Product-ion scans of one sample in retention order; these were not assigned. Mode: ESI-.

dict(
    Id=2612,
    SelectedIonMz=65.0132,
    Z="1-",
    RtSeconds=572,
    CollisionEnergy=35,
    ms2=[(64.005, 27), (64.969, 11), (65.013, 1000)]
)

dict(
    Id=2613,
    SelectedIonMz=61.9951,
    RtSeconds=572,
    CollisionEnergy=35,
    ms2=[(61.987, 1000), (61.995, 221)]
)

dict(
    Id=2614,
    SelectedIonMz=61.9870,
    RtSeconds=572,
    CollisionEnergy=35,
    ms2=[(61.987, 1000), (61.995, 230)]
)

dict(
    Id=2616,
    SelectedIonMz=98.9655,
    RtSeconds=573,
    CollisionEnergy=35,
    ms2=[(64.055, 671), (82.953, 1000)]
)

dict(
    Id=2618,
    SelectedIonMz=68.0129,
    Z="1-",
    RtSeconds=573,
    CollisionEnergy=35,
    ms2=[(50.002, 328), (65.997, 31), (68.013, 1000)]
)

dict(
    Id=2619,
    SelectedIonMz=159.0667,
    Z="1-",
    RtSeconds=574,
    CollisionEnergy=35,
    ms2=[(61.987, 31), (65.013, 153), (74.993, 95), (76.990, 29), (78.918, 1000), (80.916, 227), (90.009, 21), (91.029, 49), (93.053, 51), (97.065, 51), (106.040, 166), (115.075, 107), (118.040, 64), (119.048, 44), (132.056, 151), (144.043, 21), (159.066, 246)]
)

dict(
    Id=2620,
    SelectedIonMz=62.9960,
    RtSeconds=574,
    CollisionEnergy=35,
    ms2=[(62.996, 1000)]
)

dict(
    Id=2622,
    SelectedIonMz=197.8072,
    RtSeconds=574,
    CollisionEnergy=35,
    ms2=[(78.918, 41), (80.916, 36), (160.841, 384), (162.838, 1000), (171.067, 21), (197.807, 690)]
)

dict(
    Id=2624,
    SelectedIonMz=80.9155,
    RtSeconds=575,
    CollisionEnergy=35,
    ms2=[(80.916, 1000)]
)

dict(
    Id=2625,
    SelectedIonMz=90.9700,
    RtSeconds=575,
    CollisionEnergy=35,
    ms2=[(50.002, 160), (59.966, 21), (64.006, 8), (64.018, 39), (65.013, 12), (74.990, 113), (75.961, 24), (90.970, 1000)]
)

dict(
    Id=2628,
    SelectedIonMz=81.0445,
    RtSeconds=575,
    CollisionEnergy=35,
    ms2=[(80.916, 1000)]
)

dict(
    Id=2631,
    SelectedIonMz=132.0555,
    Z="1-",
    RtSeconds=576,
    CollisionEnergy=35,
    ms2=[(50.002, 35), (64.018, 67), (65.013, 99), (67.029, 614), (69.019, 22), (74.993, 39), (77.013, 65), (81.045, 156), (90.016, 28), (91.029, 1000), (92.123, 24), (93.000, 48), (95.864, 23), (102.989, 23), (105.045, 273), (123.981, 24), (132.056, 808)]
)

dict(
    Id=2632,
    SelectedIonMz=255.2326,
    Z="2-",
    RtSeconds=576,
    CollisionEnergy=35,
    ms2=[(78.918, 30), (80.916, 86), (138.874, 5), (150.949, 11), (152.947, 8), (176.817, 166), (218.355, 10), (219.845, 19), (255.233, 1000)]
)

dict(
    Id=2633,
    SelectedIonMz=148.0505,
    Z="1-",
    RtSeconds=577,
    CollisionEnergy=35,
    ms2=[(58.005, 105), (59.942, 104), (65.013, 311), (65.997, 133), (74.993, 460), (88.946, 98), (92.049, 274), (106.040, 176), (146.097, 438), (148.051, 1000)]
)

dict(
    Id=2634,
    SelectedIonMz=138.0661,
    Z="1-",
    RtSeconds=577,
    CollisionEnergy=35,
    ms2=[(61.987, 94), (63.994, 29), (78.918, 316), (79.956, 71), (80.916, 1000), (82.040, 33), (92.015, 32), (96.055, 50), (108.021, 158), (131.936, 32)]
)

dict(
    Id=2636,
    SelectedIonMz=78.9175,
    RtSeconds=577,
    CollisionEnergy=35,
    ms2=[(78.918, 1000)]
)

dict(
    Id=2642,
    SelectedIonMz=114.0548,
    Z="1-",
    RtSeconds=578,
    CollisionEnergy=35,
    ms2=[(52.045, 14), (58.989, 14), (66.034, 23), (72.008, 39), (114.055, 1000)]
)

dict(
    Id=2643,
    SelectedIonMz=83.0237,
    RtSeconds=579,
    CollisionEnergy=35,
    ms2=[(53.043, 6), (65.013, 8), (66.958, 28), (83.024, 1000)]
)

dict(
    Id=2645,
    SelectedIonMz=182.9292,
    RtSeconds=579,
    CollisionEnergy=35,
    ms2=[(61.987, 1000), (78.918, 334), (80.916, 351), (182.929, 451)]
)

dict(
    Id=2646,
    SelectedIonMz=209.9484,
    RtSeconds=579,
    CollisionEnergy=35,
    ms2=[(61.987, 1000), (80.916, 23), (141.001, 34), (156.012, 28), (209.949, 462)]
)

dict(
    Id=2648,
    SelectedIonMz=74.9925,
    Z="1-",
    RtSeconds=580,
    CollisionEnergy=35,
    ms2=[(59.966, 6), (74.993, 1000)]
)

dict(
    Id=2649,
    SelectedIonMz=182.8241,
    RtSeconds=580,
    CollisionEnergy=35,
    ms2=[(61.987, 1000), (78.918, 281), (80.916, 295), (182.824, 502)]
)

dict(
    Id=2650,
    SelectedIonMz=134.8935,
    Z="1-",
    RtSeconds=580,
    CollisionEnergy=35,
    ms2=[(99.925, 25), (134.894, 1000)]
)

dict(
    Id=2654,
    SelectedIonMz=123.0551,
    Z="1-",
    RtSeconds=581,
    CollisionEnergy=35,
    ms2=[(58.029, 193), (65.013, 136), (66.938, 67), (72.886, 61), (72.888, 72), (81.045, 861), (82.029, 300), (84.065, 59), (123.055, 1000)]
)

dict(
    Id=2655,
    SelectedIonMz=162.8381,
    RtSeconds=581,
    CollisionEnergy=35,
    ms2=[(65.013, 8), (78.918, 7), (80.916, 206), (82.040, 24), (95.060, 7), (120.055, 12), (121.051, 66), (136.051, 19), (162.838, 1000)]
)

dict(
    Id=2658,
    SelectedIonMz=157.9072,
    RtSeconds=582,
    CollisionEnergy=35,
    ms2=[(61.987, 1000), (78.918, 67), (80.916, 27), (92.049, 85), (157.907, 657)]
)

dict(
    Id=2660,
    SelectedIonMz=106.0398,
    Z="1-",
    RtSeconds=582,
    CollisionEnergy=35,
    ms2=[(59.995, 22), (64.018, 102), (65.013, 157), (79.029, 9), (106.040, 1000)]
)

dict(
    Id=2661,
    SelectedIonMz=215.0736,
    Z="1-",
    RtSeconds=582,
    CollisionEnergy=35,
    ms2=[(65.957, 112), (66.965, 238), (78.918, 247), (80.916, 252), (92.049, 18), (93.053, 40), (110.925, 34), (112.922, 29), (134.864, 277), (136.862, 104), (138.038, 30), (139.042, 16), (142.996, 33), (144.000, 51), (144.008, 46), (147.100, 84), (149.115, 145), (156.872, 19), (158.007, 17), (159.011, 22), (188.879, 122), (215.074, 1000)]
)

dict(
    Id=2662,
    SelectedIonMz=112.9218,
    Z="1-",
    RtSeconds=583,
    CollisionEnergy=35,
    ms2=[(68.995, 120), (69.035, 18), (69.098, 21), (104.049, 18), (112.922, 1000)]
)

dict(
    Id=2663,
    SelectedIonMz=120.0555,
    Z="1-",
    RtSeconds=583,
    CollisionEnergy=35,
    ms2=[(52.017, 16), (61.987, 86), (65.013, 29), (78.911, 17), (78.929, 15), (79.029, 44), (80.916, 15), (91.066, 16), (120.056, 1000)]
)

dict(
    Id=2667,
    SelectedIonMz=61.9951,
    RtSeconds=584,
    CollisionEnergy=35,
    ms2=[(61.987, 1000), (61.995, 235)]
)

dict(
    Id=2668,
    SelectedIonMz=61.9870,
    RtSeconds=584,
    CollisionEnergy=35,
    ms2=[(61.987, 1000), (61.995, 240)]
)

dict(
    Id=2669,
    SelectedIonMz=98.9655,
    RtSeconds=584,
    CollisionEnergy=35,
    ms2=[(55.950, 943), (79.926, 1000)]
)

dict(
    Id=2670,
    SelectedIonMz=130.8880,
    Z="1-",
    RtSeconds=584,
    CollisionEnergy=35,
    ms2=[(65.013, 29), (89.013, 41), (90.008, 8), (130.888, 1000)]
)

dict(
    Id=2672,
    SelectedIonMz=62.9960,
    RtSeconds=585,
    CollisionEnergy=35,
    ms2=[(60.992, 6), (62.996, 1000)]
)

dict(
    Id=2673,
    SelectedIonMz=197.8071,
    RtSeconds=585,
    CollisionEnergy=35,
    ms2=[(160.841, 366), (162.838, 1000), (197.807, 680)]
)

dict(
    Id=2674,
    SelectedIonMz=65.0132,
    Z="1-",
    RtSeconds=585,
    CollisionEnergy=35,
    ms2=[(64.006, 23), (64.969, 18), (65.013, 1000)]
)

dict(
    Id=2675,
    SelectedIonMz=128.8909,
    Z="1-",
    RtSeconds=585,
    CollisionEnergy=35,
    ms2=[(128.891, 1000), (129.091, 12)]
)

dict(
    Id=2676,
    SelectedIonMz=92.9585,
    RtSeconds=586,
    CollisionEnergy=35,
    ms2=[(56.909, 37), (65.013, 507), (65.038, 75), (65.997, 199), (66.017, 55), (66.034, 42), (73.010, 332), (74.990, 88), (92.959, 1000)]
)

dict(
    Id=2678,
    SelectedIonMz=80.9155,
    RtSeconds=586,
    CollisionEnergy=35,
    ms2=[(80.916, 1000)]
)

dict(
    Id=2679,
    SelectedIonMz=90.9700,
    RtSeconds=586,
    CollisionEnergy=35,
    ms2=[(50.002, 172), (59.013, 11), (59.966, 28), (64.006, 10), (64.018, 46), (74.990, 186), (75.961, 19), (82.953, 13), (90.970, 1000)]
)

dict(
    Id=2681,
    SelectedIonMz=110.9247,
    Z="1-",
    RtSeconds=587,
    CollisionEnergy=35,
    ms2=[(58.029, 14), (62.999, 12), (67.894, 9), (67.910, 11), (68.013, 23), (69.044, 9), (103.116, 10), (110.925, 1000)]
)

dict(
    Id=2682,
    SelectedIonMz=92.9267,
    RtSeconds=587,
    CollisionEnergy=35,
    ms2=[(54.049, 19), (65.013, 172), (65.039, 31), (65.997, 86), (66.017, 27), (73.010, 131), (74.990, 55), (92.927, 1000)]
)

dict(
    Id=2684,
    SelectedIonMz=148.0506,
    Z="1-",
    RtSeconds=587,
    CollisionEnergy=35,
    ms2=[(57.926, 136), (65.013, 259), (65.997, 127), (68.065, 106), (74.993, 159), (76.037, 135), (76.982, 109), (92.049, 371), (106.040, 306), (117.961, 120), (129.017, 147), (146.097, 332), (148.051, 1000)]
)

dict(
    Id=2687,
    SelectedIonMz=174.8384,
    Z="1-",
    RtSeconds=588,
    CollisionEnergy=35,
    ms2=[(78.918, 387), (80.916, 498), (174.838, 1000)]
)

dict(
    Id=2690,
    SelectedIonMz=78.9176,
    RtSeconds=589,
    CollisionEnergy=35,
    ms2=[(78.918, 1000)]
)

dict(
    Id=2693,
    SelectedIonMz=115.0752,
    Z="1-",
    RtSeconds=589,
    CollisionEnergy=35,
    ms2=[(71.013, 88), (71.049, 125), (73.040, 137), (78.918, 251), (91.910, 70), (103.119, 59), (115.075, 1000)]
)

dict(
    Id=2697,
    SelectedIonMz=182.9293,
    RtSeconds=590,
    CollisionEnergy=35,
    ms2=[(61.987, 1000), (78.918, 92), (80.916, 98), (182.929, 443)]
)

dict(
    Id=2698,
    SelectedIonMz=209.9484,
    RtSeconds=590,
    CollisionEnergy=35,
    ms2=[(61.987, 1000), (78.918, 22), (80.916, 44), (141.000, 61), (156.012, 38), (209.949, 462)]
)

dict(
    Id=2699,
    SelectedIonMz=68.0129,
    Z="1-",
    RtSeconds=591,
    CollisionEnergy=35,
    ms2=[(50.002, 362), (52.759, 12), (53.795, 14), (61.467, 13), (65.273, 12), (65.997, 17), (68.013, 1000)]
)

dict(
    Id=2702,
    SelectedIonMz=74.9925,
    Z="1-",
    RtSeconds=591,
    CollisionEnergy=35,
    ms2=[(59.966, 5), (74.993, 1000)]
)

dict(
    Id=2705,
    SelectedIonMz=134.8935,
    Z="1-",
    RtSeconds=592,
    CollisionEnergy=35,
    ms2=[(99.925, 29), (134.894, 1000)]
)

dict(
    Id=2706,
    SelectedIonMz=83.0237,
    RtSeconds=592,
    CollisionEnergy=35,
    ms2=[(66.958, 22), (83.024, 1000)]
)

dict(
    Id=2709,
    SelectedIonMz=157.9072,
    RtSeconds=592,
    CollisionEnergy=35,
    ms2=[(61.987, 1000), (92.049, 22), (157.907, 720)]
)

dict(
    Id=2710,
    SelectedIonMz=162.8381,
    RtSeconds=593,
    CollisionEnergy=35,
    ms2=[(80.916, 83), (121.051, 32), (136.050, 7), (162.838, 1000)]
)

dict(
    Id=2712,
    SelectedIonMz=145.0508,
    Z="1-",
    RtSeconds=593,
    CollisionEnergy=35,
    ms2=[(69.100, 64), (69.103, 71), (70.005, 67), (77.013, 132), (80.979, 65), (91.869, 74), (97.064, 84), (101.059, 123), (112.942, 71), (118.040, 1000), (126.855, 72), (145.051, 540)]
)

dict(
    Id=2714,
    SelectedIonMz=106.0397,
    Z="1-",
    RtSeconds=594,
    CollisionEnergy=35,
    ms2=[(59.995, 28), (64.018, 115), (65.013, 157), (79.029, 7), (106.040, 1000)]
)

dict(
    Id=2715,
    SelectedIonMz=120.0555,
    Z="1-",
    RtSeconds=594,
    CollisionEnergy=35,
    ms2=[(61.987, 70), (65.013, 41), (67.950, 26), (79.029, 29), (84.939, 26), (120.056, 1000)]
)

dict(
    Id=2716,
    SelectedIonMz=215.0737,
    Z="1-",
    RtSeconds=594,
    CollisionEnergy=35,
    ms2=[(65.957, 91), (66.965, 213), (78.918, 136), (80.916, 151), (92.049, 36), (93.053, 41), (94.980, 40), (110.925, 27), (112.922, 24), (134.864, 142), (136.862, 42), (138.039, 21), (142.915, 20), (142.997, 34), (144.000, 58), (144.008, 56), (147.100, 85), (149.116, 141), (159.011, 20), (188.879, 397), (189.880, 37), (215.074, 1000)]
)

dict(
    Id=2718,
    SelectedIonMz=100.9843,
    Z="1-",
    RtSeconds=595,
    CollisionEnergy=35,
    ms2=[(56.995, 520), (58.029, 1000), (72.973, 462), (74.993, 476), (84.950, 450), (97.034, 428)]
)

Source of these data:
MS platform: Q Exactive
Dose: 90 nM
Setting: Puget Sound seawater, 8 m depth, summer
Treatment: 13C7,15N-labelled homarine
Material: marine particulate matter on filter
Latitude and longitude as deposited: 48.15 N, 123.01 W
Method: HILIC negative mode DDA
Time: 0 hours
Dataset: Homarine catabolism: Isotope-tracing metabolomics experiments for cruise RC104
